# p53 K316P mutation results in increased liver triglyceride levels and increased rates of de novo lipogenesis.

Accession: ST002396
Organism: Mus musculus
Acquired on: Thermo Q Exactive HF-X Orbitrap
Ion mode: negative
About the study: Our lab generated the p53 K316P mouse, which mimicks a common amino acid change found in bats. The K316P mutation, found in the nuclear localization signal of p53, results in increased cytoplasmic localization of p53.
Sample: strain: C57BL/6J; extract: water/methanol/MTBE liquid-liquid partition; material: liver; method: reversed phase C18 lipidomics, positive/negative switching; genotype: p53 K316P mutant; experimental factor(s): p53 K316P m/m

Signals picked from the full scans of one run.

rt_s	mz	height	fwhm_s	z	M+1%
198	708.244	2.6e5	19	-	-
198	1202.841	1.5e5	32	-	-
198	286.993	1.0e5	29	-	-
199	281.249	3.3e5	15	-	-
199	218.747	2.2e5	15	-	-
199	1062.684	1.9e5	12	-	-
199	1666.962	1.4e5	26	-	-
199	1765.948	1.3e5	39	-	-
199	368.998	8.6e4	12	-	-
200	608.320	5.3e5	18	-	-
200	653.512	1.6e5	27	-	-
200	1172.641	1.3e5	17	-	-
200	392.998	1.1e5	46	-	-
201	302.220	2.3e5	16	-	-
201	572.385	1.7e5	14	-	-
201	1075.073	1.5e5	21	-	-
201	415.001	1.2e5	20	-	-
201	442.019	1.1e5	18	-	-
201	315.008	9.7e4	14	-	-
203	580.235	5.4e5	21	1	29
203	686.260	2.1e5	14	-	-
203	685.255	1.7e5	19	-	-
203	641.260	1.5e5	17	-	-
203	298.993	1.4e5	17	-	-
204	1530.995	4.2e5	7	-	-
204	1103.652	3.7e5	14	1	80
204	1061.680	3.3e5	12	-	-
204	481.258	3.2e5	14	-	-
204	530.303	3.2e5	18	-	-
204	1135.590	3.0e5	15	-	-
204	564.345	2.8e5	17	-	-
204	540.565	2.0e5	6	-	-
204	776.232	1.8e5	18	-	-
204	1171.640	1.8e5	15	-	-
204	625.233	1.8e5	17	-	-
204	1533.001	1.8e5	6	-	-
204	1068.724	1.7e5	8	-	-
204	341.004	1.5e5	26	-	-
204	264.991	1.4e5	34	-	-
204	760.482	1.3e5	14	-	-
204	380.997	1.1e5	12	-	-
204	224.069	1.0e5	9	-	-
204	248.996	9.7e4	25	-	-
206	947.611	6.0e5	7	-	-
206	863.541	2.8e5	6	-	-
206	557.322	2.3e5	19	-	-
206	540.111	1.8e5	11	-	-
206	473.004	1.2e5	69	-	-
207	259.017	7.7e5	201	-	-
207	300.991	1.3e5	25	-	-
207	304.983	1.2e5	6	-	-
209	671.269	6.4e5	11	1	44
209	698.288	2.9e5	11	-	-
209	440.999	1.4e5	71	-	-
209	379.000	1.2e5	42	-	-
209	324.991	1.0e5	53	-	-
210	512.363	1.5e5	8	-	-
210	348.991	7.7e4	43	-	-
212	498.043	1.1e5	27	-	-
212	464.998	8.3e4	19	-	-
213	288.293	3.3e5	18	-	-
213	218.740	2.4e5	31	-	-
213	677.983	1.4e5	63	-	-
213	535.002	8.7e4	12	-	-
214	552.204	2.2e5	15	-	-
214	258.021	2.1e5	57	-	-
214	302.987	1.1e5	15	-	-
214	973.630	9.5e4	7	-	-
215	520.266	2.4e5	15	-	-
215	568.353	2.3e5	22	-	-
215	433.010	1.1e5	38	-	-
215	843.066	9.3e4	11	-	-
215	419.013	7.3e4	13	-	-
215	366.981	5.5e4	12	-	-
217	435.024	1.0e5	11	-	-
217	322.993	9.0e4	33	-	-
217	403.000	6.9e4	8	-	-
217	281.002	6.6e4	24	-	-
218	542.174	1.1e5	12	-	-
218	380.997	1.1e5	24	-	-
218	500.042	9.5e4	17	-	-
218	384.991	7.1e4	14	-	-
218	218.988	4.9e4	12	-	-
220	1202.839	1.3e5	33	-	-
220	461.004	8.9e4	15	-	-
220	770.077	8.7e4	16	-	-
220	421.010	6.9e4	8	-	-
220	367.020	6.5e4	6	-	-
221	356.998	1.2e5	40	-	-
221	376.985	7.9e4	33	-	-
221	432.992	7.8e4	41	-	-
221	473.283	7.6e4	10	-	-
221	398.988	7.3e4	21	-	-
221	401.004	7.3e4	14	-	-
221	436.985	7.1e4	14	-	-
223	487.020	9.8e4	20	-	-
223	286.993	9.5e4	59	-	-
223	451.001	9.4e4	31	-	-
223	218.735	9.1e4	14	-	-
223	555.008	9.0e4	19	-	-
